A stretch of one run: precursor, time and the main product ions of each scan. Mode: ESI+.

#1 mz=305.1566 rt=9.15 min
204.9884 204
217.1113 135
245.1826 147
247.2530 173
259.0725 657
260.1795 168
261.1526 684
263.1894 138
273.0657 705
277.1873 245
286.3004 186
287.2405 999
288.1700 211
289.2467 172

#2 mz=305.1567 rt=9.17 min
176.0070 108
205.1230 176
232.9420 126
245.1118 152
247.1910 147
248.1574 116
249.1183 188
259.0556 682
260.1845 192
261.1583 437
273.1466 706
277.1555 141
287.1781 999
288.1903 140

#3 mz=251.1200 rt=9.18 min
191.0113 60
204.9715 106
207.0115 51
218.9902 198
222.9856 999
233.1123 149

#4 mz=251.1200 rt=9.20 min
191.0612 47
205.0188 109
207.0322 63
219.0179 184
223.0231 999
233.1641 112

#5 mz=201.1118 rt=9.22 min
111.0971 251
129.0542 840
147.0647 52
155.1323 47
169.1076 72
173.0889 43
183.0866 999

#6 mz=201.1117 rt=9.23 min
111.0968 251
129.0600 885
146.9987 74
168.9963 47
173.1073 41
183.1093 999

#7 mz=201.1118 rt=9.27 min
101.1396 44
111.0835 273
129.0592 871
145.1539 43
147.0869 84
169.0728 72
173.0495 42
183.0855 999

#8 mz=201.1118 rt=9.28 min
111.0901 250
129.0476 828
147.1724 66
156.9949 41
169.0345 74
173.0347 46
183.1018 999

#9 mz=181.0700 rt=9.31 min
124.0795 999
125.0422 62
135.1221 146
136.0321 127
137.1314 104
138.1814 51
139.0858 53
149.0947 647
150.0701 51
151.0191 75
153.1242 90
163.0604 821

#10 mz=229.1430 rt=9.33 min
111.0752 67
129.1030 343
147.0599 397
193.1270 105
197.0293 50
200.9489 51
211.1324 999

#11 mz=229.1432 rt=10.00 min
111.0967 83
129.1024 373
141.0944 50
147.0632 439
193.1130 134
197.0891 75
201.0624 76
211.1150 999

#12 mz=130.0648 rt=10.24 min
74.0681 867
87.0598 999
88.0887 132
97.0996 42
98.1273 253
99.0328 164
103.0801 114
112.0825 521

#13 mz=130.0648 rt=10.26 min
74.0587 857
84.0361 999
85.1005 213
86.0872 186
95.1330 41
99.0747 93
99.9882 75
101.0958 116
102.0918 444
103.0834 108
112.0936 422
113.1284 315

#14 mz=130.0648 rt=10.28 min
84.0699 999
85.1168 227
86.1041 107
86.9743 770
88.1012 137
97.0835 51
98.1360 206
99.1130 82
99.9890 50
101.1089 135
102.0622 377
103.1382 101
112.0868 466

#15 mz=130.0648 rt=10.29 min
70.0702 123
74.0907 985
84.0727 999
85.0647 180
86.1019 165
87.0144 636
99.1020 120
100.1074 71
101.0525 83
102.1151 322
103.1224 98
112.1364 474
113.0855 187

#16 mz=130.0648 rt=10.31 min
84.0930 999
85.0373 215
86.9763 921
88.1007 250
98.0926 217
99.1282 158
100.1221 41
101.0334 103
102.1072 512
112.1073 427
113.1427 277

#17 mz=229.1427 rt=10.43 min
111.0891 71
129.1030 405
141.1413 40
147.0773 469
173.0721 42
187.1603 53
193.1310 158
197.2147 81
211.1402 999
212.1343 91

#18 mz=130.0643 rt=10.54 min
84.0837 999
85.0156 177
86.1042 140
86.9791 747
88.0509 155
98.1321 180
99.0847 80
112.1407 255

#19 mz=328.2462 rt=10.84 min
149.1595 111
167.1208 138
269.2231 999
283.1623 50
310.3636 47

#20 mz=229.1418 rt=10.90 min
111.1162 66
129.1020 297
147.0554 417
183.1143 44
187.2252 136
193.1288 106
197.0929 116
201.1753 98
211.1355 999
212.1938 65
214.1591 43

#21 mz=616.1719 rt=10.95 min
543.8331 318
557.1953 999
557.9623 512
598.3256 210
601.3246 107

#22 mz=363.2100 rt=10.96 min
121.0988 95
241.2136 77
249.2260 70
251.2515 75
267.2619 277
269.3044 155
279.2643 91
281.2841 170
291.2811 163
297.2982 221
309.2995 619
315.2970 78
327.3083 999
345.3258 562

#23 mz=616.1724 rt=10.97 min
543.0410 62
543.6492 208
557.1868 999
557.9288 428
598.3138 191
601.2843 94

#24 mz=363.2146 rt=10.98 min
121.1086 95
241.1798 79
249.1967 71
251.2260 68
267.2435 271
269.2572 155
279.2530 77
281.2530 132
291.2579 166
297.2857 225
309.2641 553
315.2663 73
327.2728 999
345.2536 537

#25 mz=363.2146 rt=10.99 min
121.1242 95
241.2418 72
249.2611 92
251.2216 88
267.2882 275
269.2687 154
279.2665 66
281.2639 157
291.2898 165
297.2949 201
309.2908 593
315.2723 62
327.3180 999
345.2712 617

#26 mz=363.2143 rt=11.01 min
121.1252 107
241.2442 81
249.2814 84
267.2706 289
269.2956 159
279.2995 83
281.2897 133
291.2979 172
297.3321 227
309.3155 580
315.3203 78
327.3068 999
345.3593 598
363.2135 132

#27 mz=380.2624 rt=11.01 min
139.0716 86
153.0719 49
167.0847 244
181.0412 101
209.1473 205
210.0851 999
279.2538 222
280.2244 303
380.2614 50

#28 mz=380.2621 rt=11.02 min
138.9801 61
153.0505 47
167.0350 168
181.0733 101
209.1161 211
210.0656 999
279.1877 157
280.2042 204

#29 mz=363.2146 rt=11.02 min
121.1485 102
241.2471 93
249.2515 79
251.2575 84
267.2560 269
269.2779 163
279.3102 75
281.2599 181
291.2856 184
297.3008 218
309.3103 666
315.3421 80
327.3190 999
345.3311 630

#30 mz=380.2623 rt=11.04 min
138.9868 64
153.0032 50
167.0398 170
181.0460 105
209.1166 208
210.0525 999
279.2264 129
280.2017 203

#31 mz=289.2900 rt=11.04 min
89.1105 999
204.0618 53
226.2590 57
227.1799 62
233.2240 56
246.2753 63
252.2005 48
257.2593 43
272.2887 43
287.2308 54

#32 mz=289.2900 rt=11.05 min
106.1283 999
107.1246 79
271.3336 87

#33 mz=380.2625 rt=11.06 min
139.0161 64
153.0256 44
167.0210 183
181.0482 85
209.0918 196
210.0678 999
279.2248 149
280.2175 197

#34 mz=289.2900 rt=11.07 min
88.0849 251
89.1080 44
106.0950 999
107.0834 137
270.3187 198
271.3419 147

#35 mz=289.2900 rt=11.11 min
103.1039 197
107.1290 999
242.3038 77

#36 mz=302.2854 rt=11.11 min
104.1358 129
131.1610 51
132.1346 395
155.1638 46
173.1914 138
183.1890 203
201.1829 999
202.1730 359
207.1797 53
228.2675 91
246.3004 163
285.2338 905

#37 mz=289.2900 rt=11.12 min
119.0912 202
146.0458 165
162.9928 124
187.2039 147
201.2039 177
213.2441 167
215.2574 398
229.1810 169
233.1989 170
257.2232 301
258.3134 160
261.2502 377
272.2672 999
274.3056 147

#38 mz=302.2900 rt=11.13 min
104.0904 120
131.1532 50
132.1044 360
155.1456 47
173.1343 114
183.1368 201
201.1539 999
202.1375 373
207.1766 40
220.1769 47
228.2031 81
246.2664 160
285.2444 648

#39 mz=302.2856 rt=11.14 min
104.1302 134
131.1590 76
132.1121 444
150.1262 47
158.1823 45
173.1750 121
183.1777 212
201.1850 999
202.1701 364
219.2043 45
220.2094 46
228.2540 90
246.2695 170
285.2610 445

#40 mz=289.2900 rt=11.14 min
88.1150 393
89.1098 47
102.1041 209
106.1269 926
107.1058 103
271.3365 999

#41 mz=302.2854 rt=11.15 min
103.1009 86
104.0978 220
131.1675 153
132.1580 621
150.1463 44
158.1944 91
173.2015 116
176.1751 68
183.2030 202
201.2001 999
202.1847 420
220.2392 50
228.2810 94
285.2874 235

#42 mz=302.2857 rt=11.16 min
103.0811 106
104.0767 310
131.1018 224
132.1019 893
150.0883 91
158.1302 128
173.1067 124
176.1092 101
183.1253 226
201.1427 999
202.1497 429
228.2906 103
246.2765 188
285.2440 230

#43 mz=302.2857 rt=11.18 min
103.0782 117
104.0663 286
131.0954 207
132.0878 883
150.1806 62
158.1539 160
173.1240 121
176.1161 106
183.1324 219
201.1427 999
202.1437 406
228.1839 79
246.2658 135
285.2545 176

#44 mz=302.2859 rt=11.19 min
103.1073 130
104.0670 298
131.1014 233
132.1096 999
150.1025 72
158.1434 155
173.1302 140
176.1606 99
183.1557 194
201.1685 907
202.1570 430
228.2444 114
246.2587 170
285.2736 174

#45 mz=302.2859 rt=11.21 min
103.0931 126
104.0997 315
131.1451 249
132.0984 948
150.0911 60
158.1555 135
173.1698 124
176.1393 125
183.1601 228
201.1586 999
202.1559 390
228.2669 87
246.2681 204
285.2805 202

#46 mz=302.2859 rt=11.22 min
103.1263 128
104.1056 340
131.1407 236
132.1147 970
150.1199 108
158.1765 164
173.1485 135
183.1747 249
201.1645 999
202.1811 494
228.2465 112
246.2836 203
284.3574 77
285.2722 228

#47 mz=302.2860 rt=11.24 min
103.0710 118
104.0850 290
131.1187 230
132.0982 883
150.0631 64
158.1233 140
173.1111 117
176.0981 112
183.1285 210
201.1083 999
202.1248 418
228.2339 85
246.2730 164
285.2052 161

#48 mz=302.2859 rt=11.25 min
103.0863 118
104.0786 317
131.1186 246
132.0929 937
150.1707 69
158.1313 145
173.1083 128
176.1295 108
183.1471 227
201.1398 999
202.1381 454
228.2132 83
246.2827 187
285.2408 134

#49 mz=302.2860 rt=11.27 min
103.1220 165
104.1293 368
131.1384 279
132.1080 999
150.1259 87
158.1684 182
173.1506 130
176.1736 127
183.1730 218
201.1611 990
202.1615 432
228.2541 108
246.3113 190
285.2863 94

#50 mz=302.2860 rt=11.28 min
103.1011 143
104.0878 336
131.0863 274
132.0553 999
150.0726 83
158.1182 159
173.1310 118
176.1423 120
183.1263 172
201.1358 876
202.1369 432
228.1756 103
246.1803 140
285.2361 74

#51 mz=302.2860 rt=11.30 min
103.0947 149
104.0855 310
131.1127 265
132.0710 999
150.0737 78
158.1373 156
173.1113 88
176.1122 132
183.1515 173
201.1323 806
202.1230 378
228.2267 91
246.2299 146
284.2973 86

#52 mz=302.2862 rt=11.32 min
103.0950 135
104.0516 333
131.0902 274
132.0729 999
150.0763 90
158.1359 165
173.1123 107
176.1299 122
183.1230 189
201.1307 806
202.1251 370
228.1877 97
246.2406 133
284.3086 154

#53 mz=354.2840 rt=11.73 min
103.1078 999
175.0877 850
336.7100 62
337.3271 185

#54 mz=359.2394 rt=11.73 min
185.1307 434
247.1588 98
285.2031 84
299.0768 999
303.3767 141
309.3278 133
311.3240 83
314.2992 109
315.2428 279
317.3912 91
327.3376 355
331.3266 82
341.3273 736
343.1521 77

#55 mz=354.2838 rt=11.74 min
103.0914 999
175.1264 867
337.2169 250

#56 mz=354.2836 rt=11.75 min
103.1356 999
175.1087 836
337.3346 223

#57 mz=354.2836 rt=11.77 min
103.0814 999
175.0928 886
337.1676 273

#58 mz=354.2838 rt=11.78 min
103.0926 999
175.1170 886
337.3221 217

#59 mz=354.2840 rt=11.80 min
175.1535 999
337.2527 290

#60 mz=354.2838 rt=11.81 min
103.1157 999
175.0957 879
337.3484 234

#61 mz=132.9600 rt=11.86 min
87.0751 100
89.0023 999
101.0530 479

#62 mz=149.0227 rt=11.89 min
93.1200 69
107.1429 127
116.9972 999
118.9742 189
121.0078 702
122.0675 49
131.0587 83

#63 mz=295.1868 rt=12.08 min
183.0387 304
232.9039 999
233.9135 42
237.2224 41
251.1770 76
252.2902 59
263.2955 179
264.2135 64
265.1695 107
267.2491 64
277.3045 248

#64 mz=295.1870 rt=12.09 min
183.0854 275
232.9106 999
233.9722 47
235.0735 45
238.2534 54
249.2251 45
251.0987 91
252.2424 56
263.2265 186
264.2078 88
265.1800 107
267.2689 65
277.3018 292
280.1961 56

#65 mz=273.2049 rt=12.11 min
129.0473 73
143.0823 749
161.0608 999
215.1993 74
227.1207 54
228.2211 81
229.2197 90
230.1949 68
241.1468 173
255.2736 48

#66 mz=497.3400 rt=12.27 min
478.6925 999
479.5605 671

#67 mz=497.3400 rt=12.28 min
185.1167 82
479.3254 999
479.9969 46

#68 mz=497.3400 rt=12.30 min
184.0737 254
478.5426 999
479.3677 279

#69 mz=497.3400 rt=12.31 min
184.0801 497
185.0321 55
478.3857 999
479.3315 719

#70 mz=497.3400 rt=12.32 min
184.0938 497
185.0756 61
478.4089 999
479.3963 782

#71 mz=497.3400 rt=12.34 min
184.0800 923
185.0634 75
479.4258 999

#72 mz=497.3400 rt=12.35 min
184.0719 258
478.5648 999
479.3333 264

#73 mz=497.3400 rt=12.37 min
184.1088 999
185.1102 79
479.3931 844

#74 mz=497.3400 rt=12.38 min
184.1266 271
478.6663 999
479.4147 253

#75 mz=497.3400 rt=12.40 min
184.1166 239
478.6637 999
479.4078 262

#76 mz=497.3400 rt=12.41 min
184.0755 255
478.5699 999
479.3323 276

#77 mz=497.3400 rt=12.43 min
184.0925 487
185.0436 51
478.4037 999
479.3442 666

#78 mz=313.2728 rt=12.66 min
95.0971 434
97.1366 129
103.0860 48
109.1056 386
111.1385 72
123.1322 281
125.1154 69
137.1148 143
151.1412 75
165.1879 67
221.2289 85
239.2432 469
257.2746 999
281.2606 179

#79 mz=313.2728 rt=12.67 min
95.1166 381
109.1496 373
111.1298 62
123.1383 270
137.1681 167
151.1538 74
165.1593 67
239.2391 402
257.3032 999
281.3000 215

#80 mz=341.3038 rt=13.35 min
109.1352 255
111.1479 157
123.1532 213
137.1557 140
151.1333 71
165.1975 47
215.2559 47
229.2192 40
249.3142 107
267.3126 267
277.2458 55
285.3541 999
309.3098 189
323.3190 62

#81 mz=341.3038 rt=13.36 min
109.1459 999
123.1361 849
125.1513 185
137.1762 602
151.1504 261
165.1544 163
179.2067 132
193.2239 132
201.1347 206
215.2241 168
249.3145 364
277.2740 205
309.3548 566
323.3769 236

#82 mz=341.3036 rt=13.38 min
125.1426 324
135.1481 229
137.1628 999
151.1562 450
153.1858 265
173.1552 229
179.2159 215
187.1834 241
201.2033 304
215.2275 280
229.2450 221
277.3023 460
309.2942 964
323.3542 354

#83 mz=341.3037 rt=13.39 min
111.1374 150
123.1441 210
125.1519 42
137.1727 137
151.1723 69
165.1793 46
215.2534 41
249.2514 93
267.3188 237
277.3141 42
285.3482 999
309.3288 146
323.3792 46

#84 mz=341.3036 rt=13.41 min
123.1620 227
125.1521 49
165.2013 41
267.3226 270
285.3471 999
309.3415 124
323.3793 43

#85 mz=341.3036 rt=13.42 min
125.1671 296
135.1709 167
137.1739 999
151.1487 477
165.2036 322
177.2040 146
187.1630 241
201.2118 291
215.2342 314
229.2249 232
277.3336 314
295.3521 137
309.3604 943
323.3865 356

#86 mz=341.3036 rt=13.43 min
103.1243 121
123.1571 906
137.1407 481
149.1305 109
151.1535 270
165.1713 161
173.1636 109
187.1684 155
193.2248 134
201.2083 122
267.3144 999
277.3218 172
309.3468 472
323.3560 145

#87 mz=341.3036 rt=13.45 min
109.1374 999
123.1302 894
125.1609 189
137.1528 618
151.1508 265
165.2169 191
179.1813 148
187.1533 187
193.1824 128
201.1641 145
215.2440 161
277.3036 196
309.3611 532
323.3685 220

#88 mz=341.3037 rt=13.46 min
109.1366 255
123.1610 214
125.1438 50
137.1390 126
151.1623 62
165.1702 50
201.1512 47
215.2220 43
249.2996 98
267.3369 248
285.3561 999
309.3298 112
323.3222 56

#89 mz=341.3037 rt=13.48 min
109.1489 963
123.1218 829
135.1485 98
137.1406 559
151.1911 247
165.1494 134
173.2003 113
179.2312 173
187.1577 117
215.1356 192
267.3132 999
277.3203 149
309.3430 413
323.3666 190

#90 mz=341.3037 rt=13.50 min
111.1505 141
123.1459 193
137.1544 121
249.3080 97
267.3082 234
277.3147 42
285.3452 999
309.3295 113

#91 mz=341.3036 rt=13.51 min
103.1169 104
109.1443 999
125.1696 164
137.1604 591
139.1557 112
151.1834 323
165.1901 180
167.1181 98
179.2259 127
187.1714 182
193.1880 175
201.1788 176
229.2491 137
309.2981 503

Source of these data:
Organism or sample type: Homo sapiens
MS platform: LTQ Orbitrap Velos (Thermo Scientific)
Run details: material: maternal plasma
Title: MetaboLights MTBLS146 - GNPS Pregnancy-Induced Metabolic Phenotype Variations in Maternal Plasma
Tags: Homo sapiens
